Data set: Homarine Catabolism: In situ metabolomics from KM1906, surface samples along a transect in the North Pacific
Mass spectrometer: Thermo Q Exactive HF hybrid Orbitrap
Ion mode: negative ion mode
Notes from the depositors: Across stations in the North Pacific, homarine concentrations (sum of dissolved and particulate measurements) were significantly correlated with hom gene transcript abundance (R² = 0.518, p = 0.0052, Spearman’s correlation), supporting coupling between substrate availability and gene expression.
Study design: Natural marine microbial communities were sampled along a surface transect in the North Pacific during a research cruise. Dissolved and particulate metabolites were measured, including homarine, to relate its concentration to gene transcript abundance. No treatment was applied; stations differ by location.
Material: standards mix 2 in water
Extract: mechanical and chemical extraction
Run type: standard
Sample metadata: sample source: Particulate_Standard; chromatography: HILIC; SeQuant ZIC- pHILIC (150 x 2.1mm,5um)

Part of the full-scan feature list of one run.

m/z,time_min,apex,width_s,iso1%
119.024,19.02,1.2e5,8,-
198.078,19.02,1.2e5,8,-
160.051,19.02,1.2e5,15,-
116.024,19.02,1.1e5,8,-
67.029,19.02,9.0e4,24,-
134.071,19.02,8.6e4,14,-
140.046,19.02,8.0e4,15,-
150.030,19.02,8.0e4,14,-
94.029,19.02,7.9e4,13,-
69.008,19.02,7.8e4,9,-
139.050,19.02,6.9e4,8,-
113.035,19.02,6.5e4,17,-
258.921,19.02,5.7e4,11,-
100.039,19.02,5.0e4,13,-
212.240,19.04,9.4e4,10,-
94.931,19.04,6.5e4,7,-
114.985,19.04,3.4e4,12,-
71.013,19.08,6.1e4,7,-
166.952,19.08,5.3e4,14,-
63.961,19.10,4.2e4,14,-
258.944,19.11,5.3e4,7,-
99.008,19.13,5.6e4,12,-
61.001,19.14,2.0e5,12,-
118.941,19.14,6.4e4,4,-
76.991,19.14,5.7e4,13,-
211.063,19.14,4.8e4,5,-
174.954,19.16,8.7e4,52,-
61.036,19.16,5.9e4,34,-
164.046,19.17,7.4e4,15,-
78.918,19.17,7.3e4,18,-
188.954,19.17,6.6e4,41,-
227.011,19.19,1.0e5,36,-
165.019,19.19,5.6e4,19,-
116.949,19.20,8.7e4,13,-
136.978,19.22,5.1e4,10,-
230.967,19.26,6.3e4,6,-
157.000,19.26,4.5e4,12,-
108.019,19.28,1.3e5,10,-
149.046,19.28,8.9e4,15,-
202.073,19.28,6.8e4,29,-
